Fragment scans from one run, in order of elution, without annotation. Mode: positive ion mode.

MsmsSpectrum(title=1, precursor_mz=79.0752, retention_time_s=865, peaks={61.0106: 36, 62.0184: 8, 62.9899: 3, 63.9977: 100})

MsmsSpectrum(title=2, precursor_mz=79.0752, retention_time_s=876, peaks={61.0106: 37, 62.0184: 8, 62.9899: 4, 63.9977: 100})

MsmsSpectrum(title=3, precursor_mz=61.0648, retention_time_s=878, peaks={57.8968: 1, 61.0648: 100})

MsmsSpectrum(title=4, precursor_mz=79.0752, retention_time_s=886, peaks={61.0106: 37, 62.0184: 8, 62.9899: 3, 63.9977: 100})

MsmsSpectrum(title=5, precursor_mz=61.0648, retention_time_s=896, peaks={61.0107: 2, 61.0397: 52, 61.0477: 30, 61.0648: 100, 61.0841: 30})

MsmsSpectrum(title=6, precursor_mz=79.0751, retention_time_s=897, peaks={61.0107: 36, 62.0185: 8, 62.9899: 3, 63.9977: 100})

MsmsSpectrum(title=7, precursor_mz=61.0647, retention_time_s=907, peaks={57.0873: 1, 61.0648: 100})

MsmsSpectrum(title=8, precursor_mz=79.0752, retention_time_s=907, peaks={61.0106: 35, 62.0184: 8, 62.9899: 4, 63.9977: 100})

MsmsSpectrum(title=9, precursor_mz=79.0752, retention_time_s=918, peaks={61.0106: 35, 62.0184: 7, 62.9899: 3, 63.9977: 100})

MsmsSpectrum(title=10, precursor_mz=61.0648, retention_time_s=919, peaks={61.0107: 1, 61.0397: 41, 61.0478: 22, 61.0648: 100, 61.0841: 21})

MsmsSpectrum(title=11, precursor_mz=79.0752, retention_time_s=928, peaks={61.0107: 36, 62.0185: 8, 62.9899: 4, 63.9977: 100})

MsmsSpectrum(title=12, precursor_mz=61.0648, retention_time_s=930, peaks={61.0106: 1, 61.0397: 45, 61.0478: 22, 61.0648: 100, 61.0841: 20})

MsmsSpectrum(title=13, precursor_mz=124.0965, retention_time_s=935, peaks={56.0495: 72, 59.9303: 80, 66.0577: 29, 82.0731: 76, 84.8854: 35, 84.9105: 31, 96.0440: 44, 96.0885: 46, 104.0702: 48, 106.0748: 100, 109.9670: 88})

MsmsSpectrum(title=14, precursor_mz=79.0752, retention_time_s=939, peaks={61.0107: 35, 62.0185: 8, 62.9899: 3, 63.9977: 100})

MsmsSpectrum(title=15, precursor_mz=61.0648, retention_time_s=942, peaks={61.0107: 1, 61.0397: 42, 61.0478: 20, 61.0648: 100, 61.0841: 19})

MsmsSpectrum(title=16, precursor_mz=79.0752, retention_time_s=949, peaks={61.0106: 35, 62.0185: 9, 62.9899: 3, 63.9977: 100})

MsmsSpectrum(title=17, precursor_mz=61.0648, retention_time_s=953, peaks={61.0107: 1, 61.0397: 38, 61.0477: 18, 61.0648: 100, 61.0841: 17})

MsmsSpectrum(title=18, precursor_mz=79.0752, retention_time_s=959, peaks={61.0106: 34, 62.0185: 8, 62.9899: 3, 63.9977: 100})

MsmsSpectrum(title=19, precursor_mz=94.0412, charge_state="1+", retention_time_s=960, peaks={53.0386: 1, 65.0385: 1, 66.0463: 13, 92.0574: 1, 94.0412: 100})

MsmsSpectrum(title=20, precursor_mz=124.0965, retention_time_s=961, peaks={52.0442: 30, 56.0494: 68, 59.9302: 100, 59.9406: 42, 81.0697: 49, 82.0731: 42, 90.8924: 28, 104.0704: 68, 106.0745: 97, 109.9669: 81, 121.1576: 35})

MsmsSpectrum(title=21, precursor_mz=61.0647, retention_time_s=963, peaks={61.0397: 36, 61.0477: 16, 61.0648: 100, 61.0841: 15})

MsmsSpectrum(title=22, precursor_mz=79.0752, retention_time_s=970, peaks={61.0106: 37, 62.0184: 8, 62.9899: 3, 63.9977: 100})

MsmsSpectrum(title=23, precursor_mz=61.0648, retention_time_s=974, peaks={61.0397: 36, 61.0478: 14, 61.0648: 100, 61.0841: 14})

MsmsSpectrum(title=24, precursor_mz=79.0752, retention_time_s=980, peaks={61.0107: 36, 62.0185: 8, 62.9899: 3, 63.9977: 100})

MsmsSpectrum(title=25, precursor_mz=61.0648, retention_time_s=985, peaks={61.0106: 1, 61.0397: 35, 61.0477: 15, 61.0648: 100, 61.0841: 14})

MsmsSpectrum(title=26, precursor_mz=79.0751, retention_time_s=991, peaks={61.0106: 38, 62.0184: 8, 62.9898: 4, 63.9977: 100})

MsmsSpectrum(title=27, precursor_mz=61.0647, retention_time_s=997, peaks={61.0397: 34, 61.0648: 100, 61.0842: 14})

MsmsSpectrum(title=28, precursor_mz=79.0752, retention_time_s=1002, peaks={61.0106: 34, 62.0185: 8, 63.9977: 100})

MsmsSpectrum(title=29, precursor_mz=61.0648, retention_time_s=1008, peaks={61.0396: 29, 61.0648: 100, 61.0841: 14})

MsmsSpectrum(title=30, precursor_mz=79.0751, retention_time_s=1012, peaks={61.0106: 36, 62.0184: 7, 62.9898: 4, 63.9977: 100})

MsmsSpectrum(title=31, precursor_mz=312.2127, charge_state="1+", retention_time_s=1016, peaks={250.1768: 100, 282.2029: 35})

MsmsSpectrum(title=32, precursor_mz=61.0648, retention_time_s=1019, peaks={61.0397: 30, 61.0648: 100, 61.0841: 13})

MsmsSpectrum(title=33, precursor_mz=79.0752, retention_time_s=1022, peaks={61.0106: 36, 62.0184: 8, 62.9899: 3, 63.9977: 100})

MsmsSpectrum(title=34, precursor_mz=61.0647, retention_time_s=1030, peaks={61.0397: 30, 61.0648: 100, 61.0869: 1})

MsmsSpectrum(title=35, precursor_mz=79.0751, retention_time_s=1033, peaks={61.0107: 32, 62.0185: 9, 62.9899: 3, 63.9977: 100})

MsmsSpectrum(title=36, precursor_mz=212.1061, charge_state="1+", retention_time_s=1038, peaks={72.0442: 1, 94.0649: 1, 100.0755: 2, 119.0602: 1, 170.1535: 1, 194.0473: 1, 195.0555: 2, 195.0916: 1, 196.0110: 1, 212.1065: 100})

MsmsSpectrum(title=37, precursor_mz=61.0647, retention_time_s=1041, peaks={61.0397: 28, 61.0648: 100, 61.0869: 1})

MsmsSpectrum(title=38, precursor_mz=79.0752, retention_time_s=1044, peaks={61.0106: 38, 62.0185: 8, 62.9899: 4, 63.9977: 100})

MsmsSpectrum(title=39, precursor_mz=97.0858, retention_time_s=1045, peaks={55.0179: 60, 55.0543: 91, 67.0541: 68, 69.0446: 50, 69.0698: 59, 79.0541: 100})

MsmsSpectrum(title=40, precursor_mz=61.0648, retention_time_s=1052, peaks={61.0106: 1, 61.0396: 28, 61.0648: 100, 61.0869: 1})

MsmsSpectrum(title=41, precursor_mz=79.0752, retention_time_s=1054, peaks={61.0106: 37, 62.0184: 7, 62.9899: 4, 63.9977: 100})

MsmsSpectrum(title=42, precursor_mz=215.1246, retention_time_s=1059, peaks={59.9797: 1, 60.0830: 1, 74.0963: 2, 81.0700: 1, 145.1007: 1, 157.1007: 2, 159.0799: 1, 159.1166: 1, 169.1006: 1, 171.1169: 1, 173.0958: 2, 173.1322: 1, 187.1115: 1, 187.1477: 2, 193.1622: 1, 197.0952: 1, 197.1320: 1, 200.0324: 1, 215.1248: 100})

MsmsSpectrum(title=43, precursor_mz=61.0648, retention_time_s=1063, peaks={61.0397: 24, 61.0648: 100})

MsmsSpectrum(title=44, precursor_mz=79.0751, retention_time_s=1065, peaks={61.0106: 34, 62.0184: 7, 62.9899: 4, 63.9977: 100})

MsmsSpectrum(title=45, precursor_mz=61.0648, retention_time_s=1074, peaks={61.0397: 25, 61.0648: 100, 61.0868: 1})

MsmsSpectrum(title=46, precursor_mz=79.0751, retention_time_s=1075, peaks={61.0106: 37, 62.0184: 7, 62.9899: 4, 63.9977: 100})

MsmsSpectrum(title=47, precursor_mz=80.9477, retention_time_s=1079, peaks={53.0387: 18, 63.0064: 18, 65.9935: 43, 79.0540: 100, 80.9476: 51})

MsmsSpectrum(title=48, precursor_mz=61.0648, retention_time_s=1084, peaks={61.0397: 22, 61.0648: 100})

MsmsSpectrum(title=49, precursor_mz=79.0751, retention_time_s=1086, peaks={61.0106: 37, 62.0184: 7, 62.9899: 3, 63.9977: 100})

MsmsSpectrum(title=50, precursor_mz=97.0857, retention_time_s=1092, peaks={53.9418: 30, 55.0179: 44, 55.0543: 80, 67.0542: 57, 69.0446: 100, 69.0698: 58, 74.0070: 35, 79.0540: 76, 83.0302: 32})

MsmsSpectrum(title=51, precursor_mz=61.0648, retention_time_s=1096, peaks={61.0397: 23, 61.0648: 100, 61.0870: 1})

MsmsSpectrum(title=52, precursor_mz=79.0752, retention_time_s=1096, peaks={61.0106: 37, 62.0184: 9, 62.9899: 4, 63.9977: 100})

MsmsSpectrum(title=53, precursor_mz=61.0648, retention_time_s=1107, peaks={61.0396: 21, 61.0648: 100, 61.0870: 1})

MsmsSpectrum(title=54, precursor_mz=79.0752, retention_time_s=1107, peaks={61.0106: 36, 62.0184: 9, 62.9899: 4, 63.9977: 100})

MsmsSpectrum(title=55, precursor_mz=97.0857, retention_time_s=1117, peaks={55.0180: 66, 55.0544: 72, 69.0447: 47, 69.0697: 65, 74.9618: 30, 79.0540: 100})

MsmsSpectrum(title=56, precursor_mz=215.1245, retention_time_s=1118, peaks={74.0962: 1, 81.0696: 1, 83.0242: 1, 95.0853: 1, 145.1007: 1, 157.1008: 1, 159.1164: 1, 173.0954: 1, 173.1323: 1, 180.0801: 1, 185.1001: 1, 187.1114: 1, 187.1474: 1, 197.1321: 1, 211.1266: 1, 215.1248: 100})

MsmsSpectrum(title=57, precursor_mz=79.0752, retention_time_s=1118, peaks={61.0106: 34, 62.0184: 6, 62.9898: 4, 63.9977: 100})

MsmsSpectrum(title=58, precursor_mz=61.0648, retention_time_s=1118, peaks={61.0397: 21, 61.0648: 100, 61.0870: 1})

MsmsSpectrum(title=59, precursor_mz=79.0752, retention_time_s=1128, peaks={61.0107: 33, 62.0184: 9, 62.9899: 4, 63.9977: 100})

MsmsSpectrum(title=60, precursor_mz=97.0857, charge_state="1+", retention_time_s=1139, peaks={55.0178: 72, 55.0543: 99, 61.0873: 47, 67.0540: 50, 69.0446: 100, 69.0696: 75, 79.0539: 99, 87.9854: 42})

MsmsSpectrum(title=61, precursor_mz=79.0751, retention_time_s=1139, peaks={61.0106: 40, 62.0184: 9, 62.9899: 4, 63.9977: 100})

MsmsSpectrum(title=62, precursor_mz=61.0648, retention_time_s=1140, peaks={61.0397: 16, 61.0648: 100, 61.0869: 1})

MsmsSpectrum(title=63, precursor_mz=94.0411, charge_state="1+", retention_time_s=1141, peaks={53.0387: 1, 65.0385: 2, 66.0463: 12, 94.0411: 100})

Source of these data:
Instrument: Q Exactive HF
Preparation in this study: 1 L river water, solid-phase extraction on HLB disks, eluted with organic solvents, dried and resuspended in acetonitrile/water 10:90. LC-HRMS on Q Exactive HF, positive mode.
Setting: river, Luxembourg monitoring
Method: LC-HRMS Q Exactive HF, positive mode
Extract: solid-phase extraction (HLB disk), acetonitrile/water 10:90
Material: river surface water
Data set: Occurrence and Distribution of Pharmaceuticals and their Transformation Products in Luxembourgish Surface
